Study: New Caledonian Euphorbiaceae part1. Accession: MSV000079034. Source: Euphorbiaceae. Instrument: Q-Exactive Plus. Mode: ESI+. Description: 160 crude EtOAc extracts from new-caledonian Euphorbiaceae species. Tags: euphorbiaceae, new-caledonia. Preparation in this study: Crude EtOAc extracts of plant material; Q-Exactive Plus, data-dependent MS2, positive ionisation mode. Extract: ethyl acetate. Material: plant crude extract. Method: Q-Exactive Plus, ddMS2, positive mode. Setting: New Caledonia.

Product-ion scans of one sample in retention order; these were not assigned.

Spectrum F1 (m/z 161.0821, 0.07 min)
54.0345 4
67.0296 3
68.0501 41
69.0452 6
78.0337 4
79.0295 12
80.0502 4
92.0495 7
93.0451 51
95.0607 17
96.0447 20
107.0609 4
111.0557 4
119.0606 24
120.0556 82
121.0637 23
134.0707 22
161.0820 100

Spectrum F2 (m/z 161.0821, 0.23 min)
54.0345 18
67.0297 5
68.0501 44
69.0454 10
79.0295 15
89.0273 4
92.0499 11
93.0452 69
95.0608 19
96.0446 31
105.0450 4
111.0555 5
119.0605 21
120.0558 91
121.0638 38
134.0712 24
146.0584 4
161.0821 100

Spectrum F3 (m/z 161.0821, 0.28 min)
54.0345 8
64.9680 7
64.9709 7
67.0296 7
68.0501 37
69.0452 8
79.0295 15
92.0497 8
93.0451 64
95.0609 17
96.0449 25
107.0605 8
108.0556 8
119.0603 19
120.0559 85
121.0638 30
134.0713 19
161.0822 100

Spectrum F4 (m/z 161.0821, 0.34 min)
54.0345 9
67.0299 4
68.0501 29
69.0452 4
79.0298 13
92.0497 8
93.0451 52
95.0608 25
96.0447 23
107.0612 4
111.0555 4
119.0605 20
120.0559 79
121.0637 30
134.0713 18
161.0819 100

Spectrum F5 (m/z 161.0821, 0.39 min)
54.0346 16
67.0297 4
68.0501 32
69.0454 11
79.0296 17
80.0498 4
92.0498 7
93.0451 73
95.0608 24
96.0447 23
107.0608 5
108.0557 5
111.0556 11
119.0607 19
120.0557 86
121.0644 23
134.0713 20
161.0822 100

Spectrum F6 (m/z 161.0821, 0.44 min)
54.0345 15
67.0296 6
68.0501 35
69.0452 7
79.0296 17
92.0496 12
93.0451 55
94.0402 4
95.0608 20
96.0447 19
104.9732 3
107.0608 4
111.0558 4
119.0606 20
120.0558 83
121.0640 31
134.0711 19
161.0821 100

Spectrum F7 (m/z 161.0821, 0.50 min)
54.0345 11
67.0296 5
68.0501 38
69.0455 4
79.0295 14
80.0502 2
92.0496 10
93.0451 73
95.0604 18
96.0449 24
107.0606 4
108.0560 5
111.0555 10
119.0604 21
120.0558 87
121.0637 23
134.0713 16
161.0821 100

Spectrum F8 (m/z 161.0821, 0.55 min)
54.0344 7
67.0296 6
68.0501 26
69.0452 4
73.0589 3
79.0294 8
84.9610 3
92.0498 7
93.0451 57
95.0608 15
96.0447 24
108.0556 7
111.0560 7
119.0606 21
120.0558 70
121.0635 20
134.0712 8
161.0821 100

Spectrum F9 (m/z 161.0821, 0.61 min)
54.0344 13
67.0295 5
68.0501 28
69.0453 5
79.0297 14
92.0497 4
93.0452 62
95.0609 23
96.0449 26
105.0450 4
108.0558 4
111.0557 6
119.0603 15
120.0558 73
121.0636 27
134.0715 21
136.0508 5
161.0820 100

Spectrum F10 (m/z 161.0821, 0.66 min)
54.0346 7
67.0295 5
68.0502 33
69.0453 4
79.0296 13
92.0497 4
93.0452 65
95.0608 19
96.0447 24
107.0599 4
108.0558 4
111.0557 4
119.0608 20
120.0557 82
121.0639 24
134.0713 18
136.0509 4
161.0823 100

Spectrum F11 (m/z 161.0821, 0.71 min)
54.0345 9
67.0295 6
68.0500 38
69.0452 7
79.0296 6
80.0498 7
84.9804 5
92.0502 9
93.0451 66
95.0606 11
96.0447 23
111.0550 8
119.0605 12
120.0556 79
121.0638 12
134.0712 12
161.0821 100

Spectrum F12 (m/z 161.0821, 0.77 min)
54.0344 14
58.9653 3
68.0502 30
69.0452 5
79.0295 16
92.0497 4
93.0451 62
95.0606 21
96.0449 29
108.0555 6
111.0557 9
119.0605 20
120.0557 77
121.0635 23
134.0711 26
161.0821 100

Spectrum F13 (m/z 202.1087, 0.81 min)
65.8921 3
93.0447 5
95.0852 4
105.0697 3
107.0852 4
119.0601 3
119.0850 4
120.0552 12
121.0628 3
134.0705 4
145.1003 11
147.1159 4
159.1158 7
161.0813 100
162.0853 5
179.0916 6
202.1077 9

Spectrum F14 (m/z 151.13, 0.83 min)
61.0113 100
68.9433 5
69.9345 20
70.9423 10
72.9376 19
90.9481 8
102.9301 7
105.9172 7
108.0166 5
109.0150 16
120.9406 38
128.9711 27
132.1017 5
135.1041 6
135.9275 20
138.9509 20
146.9816 41
151.1310 45

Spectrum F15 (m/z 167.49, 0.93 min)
61.0113 24
62.0191 8
62.9905 19
71.9298 10
72.9376 10
78.0139 31
79.0217 59
89.9403 6
90.9480 17
114.9863 9
116.9093 14
134.9197 100
134.9558 11
141.0157 6
143.9671 6
150.9509 18
152.9302 34
157.0108 34

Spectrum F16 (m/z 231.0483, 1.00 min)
61.0113 4
84.9723 3
85.9801 100
114.0914 10
131.1176 3
148.9696 6
170.9557 3
231.0482 22

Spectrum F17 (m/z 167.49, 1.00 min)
61.0113 21
62.9906 14
71.9299 10
72.9376 9
78.0139 27
79.0217 49
89.9402 6
90.9481 17
114.9865 5
116.9094 14
134.9197 100
134.9558 9
139.0002 5
141.0159 7
143.9668 7
150.9510 13
152.9303 30
157.0109 42

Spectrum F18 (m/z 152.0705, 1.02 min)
61.0113 2
79.0218 1
79.0547 12
81.0704 3
91.0546 3
95.0496 1
101.0136 1
106.0654 29
107.0494 53
108.0527 3
109.0109 2
109.0650 6
123.0084 4
124.0757 2
134.0600 29
135.0440 30
136.0475 2
152.0705 100

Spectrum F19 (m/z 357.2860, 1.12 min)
69.0705 3
96.0811 12
113.1076 4
114.0915 84
131.1179 30
209.1647 25
226.1917 7
227.1752 100
228.1788 7
244.2018 52
245.2054 4
322.2482 9
339.2754 11
340.2588 34
341.2624 3
357.2861 44

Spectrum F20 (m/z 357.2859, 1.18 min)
61.0112 4
96.0812 12
113.1074 3
114.0915 82
131.1178 23
209.1649 22
227.1752 100
228.1793 5
244.2019 53
245.2059 4
268.8860 2
322.2485 9
339.2760 11
340.2582 29
357.2857 50

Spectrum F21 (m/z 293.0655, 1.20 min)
85.0288 43
159.0440 77
187.0388 74
191.0337 26
191.0700 23
193.0494 49
195.0288 35
204.0415 21
205.0493 31
215.0338 73
216.0408 22
217.0492 21
219.0650 100
221.0443 85
247.0599 84
263.0549 45
275.0546 42
293.0653 33

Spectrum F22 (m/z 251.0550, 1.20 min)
119.0492 7
145.0284 5
147.0441 14
149.0597 5
162.0307 4
173.0233 8
175.0389 21
177.0546 35
190.0261 7
191.0338 26
192.0401 4
205.0495 100
206.0531 8
219.0288 35
220.0322 3
233.0444 69
233.1251 4
234.0479 6

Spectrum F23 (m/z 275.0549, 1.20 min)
131.0491 21
159.0439 100
176.0467 15
179.0337 18
187.0388 87
191.0701 26
204.0416 32
205.0494 56
215.0337 50
216.0414 24
219.0650 85
229.0492 24
232.0363 29
233.0442 57
247.0599 53
257.0441 20
260.0314 68
275.0547 66

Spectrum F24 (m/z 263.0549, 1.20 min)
147.0440 17
161.0597 8
175.0390 33
180.0052 8
189.0546 15
192.0418 8
193.0494 9
195.0288 100
202.0261 11
203.0335 7
207.0652 15
217.0495 29
220.0365 11
227.0338 13
230.0207 19
235.0600 18
245.0444 44
263.0550 11

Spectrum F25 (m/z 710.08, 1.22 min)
209.0445 11
221.0449 17
233.0452 5
281.9825 16
287.9730 5
307.9613 14
315.9656 12
320.9913 5
321.9768 91
322.9848 100
333.9776 41
334.9838 49
339.9868 12
352.9945 7
364.9934 5
400.0081 18
401.0146 7
418.0193 58

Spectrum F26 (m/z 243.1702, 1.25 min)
84.9600 2
85.0652 41
113.0598 31
114.0914 100
115.0949 4
131.1178 15
208.1332 3

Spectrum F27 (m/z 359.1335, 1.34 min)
53.0392 4
53.9565 3
55.9191 4
69.0341 8
81.0340 8
85.0288 21
97.0287 6
109.0285 28
119.0493 7
127.0389 27
137.0593 40
155.0702 100
187.0602 4
207.9016 4

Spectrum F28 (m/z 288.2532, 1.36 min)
62.0606 14
63.9971 7
69.0704 10
85.0651 6
102.0916 100
103.0950 2
123.1165 4
128.1069 4
184.1693 4
202.1800 24
288.2530 40

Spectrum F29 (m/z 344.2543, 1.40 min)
64.0836 6
89.0601 9
96.0811 5
114.0915 100
115.0949 4
131.1179 19
133.0860 3
195.1496 2
214.1435 2
227.1752 34
228.1590 12
244.2017 13
326.2436 13
327.2260 11

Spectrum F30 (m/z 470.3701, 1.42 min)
96.0810 16
113.1075 8
114.0915 100
131.1178 18
209.1647 41
226.1912 16
227.1751 83
228.1589 14
228.1788 8
244.2017 50
322.2483 38
339.2744 14
340.2585 44
357.2858 49
358.2880 8
452.3595 19
453.3432 29
470.3694 56

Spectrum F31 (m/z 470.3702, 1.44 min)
96.0812 21
114.0915 100
131.1178 19
209.1648 39
226.1912 17
227.1752 70
228.1588 10
228.1791 15
244.2018 41
322.2487 29
323.2531 10
339.2759 12
340.2585 35
357.2860 43
358.2891 14
452.3600 17
453.3463 17
470.3694 33

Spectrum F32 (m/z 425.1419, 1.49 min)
59.9871 74
95.8770 83
97.0077 97
177.1641 76
189.0266 94
293.0978 100

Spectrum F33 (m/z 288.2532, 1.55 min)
57.0705 1
62.0607 26
69.0704 8
84.0812 7
85.0652 2
102.0916 41
103.0948 1
123.1169 2
128.1068 2
146.1175 2
148.1329 4
184.1695 37
185.1726 2
188.1644 19
202.1800 32
203.1833 2
232.1900 2
288.2530 100

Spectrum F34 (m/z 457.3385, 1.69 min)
96.0810 10
114.0914 100
115.0946 3
131.1178 13
209.1648 8
226.1910 6
227.1751 43
228.1589 20
228.1790 3
244.2016 15
322.2507 4
327.2269 12
339.2746 2
340.2575 14
341.2421 3
357.2874 10
439.3273 17
440.3140 10

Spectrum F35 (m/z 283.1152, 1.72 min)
54.9300 6
89.0601 22
224.9284 13
256.8656 6
283.1160 100

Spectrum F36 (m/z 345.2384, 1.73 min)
55.0549 3
69.0704 3
96.0809 6
114.0914 100
115.0948 3
132.1017 17
227.1754 8
228.1591 57
229.1626 5
245.1857 16
327.2271 24

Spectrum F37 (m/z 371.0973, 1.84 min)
85.0288 49
103.0393 34
133.0283 23
177.0179 52
181.0494 53
191.0335 45
197.0444 33
205.0493 93
209.0444 42
219.0646 46
221.0440 33
233.0442 100
243.0284 29
247.0602 76
251.0540 22
263.0548 28
275.0547 65
293.0646 26

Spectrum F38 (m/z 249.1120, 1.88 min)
129.0699 21
131.0855 33
143.0854 8
157.0647 18
159.0803 72
161.0959 24
170.0722 8
171.0802 18
173.0595 7
187.0752 54
189.0909 27
199.0749 9
204.0779 32
205.0848 6
216.0779 13
221.1168 8
231.1013 22
249.1118 100

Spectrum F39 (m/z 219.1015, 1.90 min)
129.0699 14
131.0856 26
134.9561 6
141.0696 16
150.9509 7
157.0647 18
158.0725 7
159.0804 31
169.0646 12
174.0676 47
175.0750 13
186.0673 13
189.0909 100
190.0944 10
191.1063 7
192.9624 12
201.0909 37
219.1014 43

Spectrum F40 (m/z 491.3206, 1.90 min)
75.0885 1
173.7898 1
305.9590 1
491.3203 100

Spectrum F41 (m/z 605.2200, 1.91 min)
72.9579 5
110.8551 5
147.8349 5
233.1018 5
397.1250 23
442.4428 5
459.1874 6
459.2551 5
605.2200 100

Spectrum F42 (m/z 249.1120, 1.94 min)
129.0699 19
131.0855 36
143.0852 8
145.0645 9
157.0646 18
159.0802 77
161.0958 23
170.0725 8
171.0804 19
187.0752 61
188.9243 10
189.0906 29
199.0750 9
204.0777 33
216.0776 14
221.1170 8
231.1012 19
249.1117 100

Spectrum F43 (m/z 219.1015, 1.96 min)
129.0698 14
131.0855 28
134.9560 8
141.0697 17
150.9509 8
157.0647 22
158.0724 7
159.0803 32
169.0643 16
174.0673 52
175.0748 15
186.0673 14
189.0908 100
190.0941 10
191.1059 6
192.9620 9
201.0909 41
219.1013 44

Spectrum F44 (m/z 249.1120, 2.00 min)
129.0697 17
131.0853 34
143.0854 6
157.0649 13
159.0801 68
161.0957 19
171.0797 11
187.0750 50
188.9252 12
189.0906 27
203.9387 10
204.0777 34
208.9435 6
216.0784 10
221.1177 6
226.9535 6
231.1009 22
249.1117 100

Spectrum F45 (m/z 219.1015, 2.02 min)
129.0697 16
131.0855 34
134.9561 33
141.0698 19
150.9508 30
152.9665 17
157.0645 21
159.0068 13
159.0801 28
169.0645 19
174.0673 53
175.0745 13
186.0674 12
189.0907 100
192.9618 35
201.0909 42
201.1634 11
219.1010 44

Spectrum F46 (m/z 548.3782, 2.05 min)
89.0601 12
139.0702 2
205.0832 2
388.7567 2
398.7426 2
548.3777 100

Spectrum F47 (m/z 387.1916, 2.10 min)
70.0656 7
160.0757 11
224.0703 39
242.0807 24
246.1119 7
253.1328 9
256.0965 100
257.1009 11
282.1129 11
293.1292 17
309.1596 10
319.1439 37
325.1550 27
337.1541 35
351.1691 11
355.1652 40
369.1796 6
387.1918 15

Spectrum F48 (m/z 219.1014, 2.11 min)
129.0701 13
131.0854 27
134.9561 26
141.0696 16
150.9505 21
152.9668 12
157.0111 10
157.0650 26
159.0803 34
169.0649 13
174.0676 47
175.0749 13
186.0674 10
189.0908 100
190.0944 9
192.9618 27
201.0906 44
219.1014 48

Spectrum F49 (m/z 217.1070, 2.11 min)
55.0549 9
83.0495 16
83.0860 3
85.0652 3
87.0444 4
89.0237 4
89.0600 7
101.0599 13
111.0442 61
127.0753 7
129.0546 11
155.0700 100
156.0735 6
157.0108 15
173.0806 37
174.0841 3
199.0960 3
217.1067 22

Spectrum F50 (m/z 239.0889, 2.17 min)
66.0975 2
73.9503 2
83.0688 1
89.0601 3
107.0501 2
129.8585 2
239.0885 100

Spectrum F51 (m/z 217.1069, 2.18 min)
55.0549 11
61.0112 5
63.9385 11
83.0496 19
85.0650 4
87.0445 6
89.0236 4
89.0601 9
101.0599 16
111.0442 66
127.0753 7
129.0546 14
155.0701 100
156.0733 7
157.0108 35
173.0806 47
199.0963 4
217.1063 25

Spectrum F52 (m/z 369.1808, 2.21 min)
106.0656 19
107.0733 16
108.0811 20
114.0917 9
130.0653 5
144.0810 6
180.1006 5
197.1089 5
214.0873 6
249.1379 5
266.1171 5
270.1138 6
289.1346 5
307.1444 5
321.1589 21
351.1707 10
352.1754 8
369.1803 100

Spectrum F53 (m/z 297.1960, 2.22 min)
114.0912 2
130.0646 2
144.0807 100
145.0840 7
154.1225 44
158.0961 7
166.1227 14
188.0706 12
254.1527 6
268.1697 7
280.1696 12
297.1957 73

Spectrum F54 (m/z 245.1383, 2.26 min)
55.0550 23
57.0342 18
67.0549 15
69.0341 7
79.0548 10
81.0704 7
83.0860 30
93.0707 6
97.1015 100
98.1049 4
107.0858 20
109.1015 4
125.0962 90
126.0997 5
135.0803 8
171.1013 9
189.1121 23
245.1381 7

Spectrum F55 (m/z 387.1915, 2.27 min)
70.0657 25
114.0915 13
160.0755 15
224.0704 79
244.0968 23
246.1124 24
253.1336 17
256.0966 100
282.1122 21
293.1281 26
309.1595 14
319.1437 64
325.1545 79
337.1548 69
351.1707 25
355.1652 53
369.1808 20
387.1917 24

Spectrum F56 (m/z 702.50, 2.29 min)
701.4937 100
702.4966 88

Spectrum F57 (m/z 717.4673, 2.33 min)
132.0081 1
295.3372 1
489.2494 1
605.5880 1
671.9848 1
717.4674 100

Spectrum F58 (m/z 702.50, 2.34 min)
63.7066 6
702.4963 100

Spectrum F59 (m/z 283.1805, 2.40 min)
108.0811 2
110.0966 10
114.0915 3
122.0966 11
174.0913 100
175.0947 7
188.1069 3
240.1383 3
254.1539 7
266.1537 16
267.1567 2
283.1804 18

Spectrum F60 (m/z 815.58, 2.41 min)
63.9867 6
158.1752 1
815.5806 100

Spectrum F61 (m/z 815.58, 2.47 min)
63.9866 9
72.9176 1
74.9096 1
525.4641 1
711.8756 1
815.5800 100

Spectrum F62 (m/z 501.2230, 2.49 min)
114.0914 4
124.0757 76
204.1020 6
216.1017 4
230.1172 71
231.1213 8
232.0970 4
258.1122 100
259.1155 11
268.0963 5
276.1211 4
288.1226 23
289.1263 4
290.1380 5
318.1333 31
319.1372 4
367.1649 3
381.1808 8

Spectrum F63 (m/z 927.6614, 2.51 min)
927.6615 100

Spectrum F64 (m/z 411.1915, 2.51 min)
121.0887 16
167.0732 11
232.1120 14
246.1277 28
249.1384 62
273.1383 15
275.1537 18
292.1321 15
306.1490 24
319.1444 23
321.1596 87
322.1641 16
333.1593 27
335.1753 53
366.1700 53
393.1813 19
394.1880 20
411.1914 100

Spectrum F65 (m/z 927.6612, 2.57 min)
927.6598 100

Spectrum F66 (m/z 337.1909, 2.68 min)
114.0914 6
122.0964 8
144.0805 11
150.0916 6
156.0804 30
170.0954 6
180.1015 26
182.1174 6
194.1173 7
206.1170 12
222.1272 22
246.1278 4
252.1014 4
254.1174 5
277.1694 4
305.1644 8
307.1446 4
337.1906 100

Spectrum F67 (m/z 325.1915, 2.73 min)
293.1649 100
294.1684 12
325.1914 10

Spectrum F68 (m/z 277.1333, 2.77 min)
114.0926 1
237.1619 1
250.8096 1
262.1091 11
277.1333 100

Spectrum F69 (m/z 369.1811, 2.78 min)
64.0315 7
108.0809 3
114.0914 19
121.0886 14
174.0909 5
186.0912 4
246.1114 4
277.1333 3
292.1573 21
293.1619 4
305.1284 4
319.1432 3
320.1527 4
321.1604 4
337.1541 100
338.1574 11
352.1776 9
369.1800 13

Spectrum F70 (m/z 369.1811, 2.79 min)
106.0654 3
121.0886 19
122.0922 3
174.0914 3
186.0910 5
246.1123 7
277.1338 4
292.1572 25
293.1613 12
305.1285 4
320.1501 6
321.1584 6
337.1541 100
338.1574 47
339.1605 4
352.1783 9
353.1795 5
369.1799 11

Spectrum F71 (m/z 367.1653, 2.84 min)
108.0809 9
114.0914 4
200.0702 100
201.0737 8
218.0807 9
260.0910 42
261.0941 3

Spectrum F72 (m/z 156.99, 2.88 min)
53.9397 9
72.9377 4
74.9380 21
78.9975 9
92.9483 8
97.0078 28
106.9921 63
110.0715 6
112.9762 2
113.9638 3
114.9660 3
115.9641 68
125.0024 100
126.9554 12
133.9503 6
133.9745 16
144.9655 5
151.9603 2

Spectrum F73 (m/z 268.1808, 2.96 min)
63.9807 5
74.0969 100
75.1003 6
175.1228 11
176.1269 3
195.0915 42
196.0950 12
268.1806 12

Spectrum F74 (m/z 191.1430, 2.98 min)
61.0111 14
71.0497 29
93.0700 13
95.0856 14
105.0700 25
105.9629 15
107.0856 46
109.0650 17
109.1013 74
121.1011 46
131.0852 39
133.1011 33
135.0804 42
147.1165 23
149.1321 16
150.9505 15
173.1323 56
191.1427 100
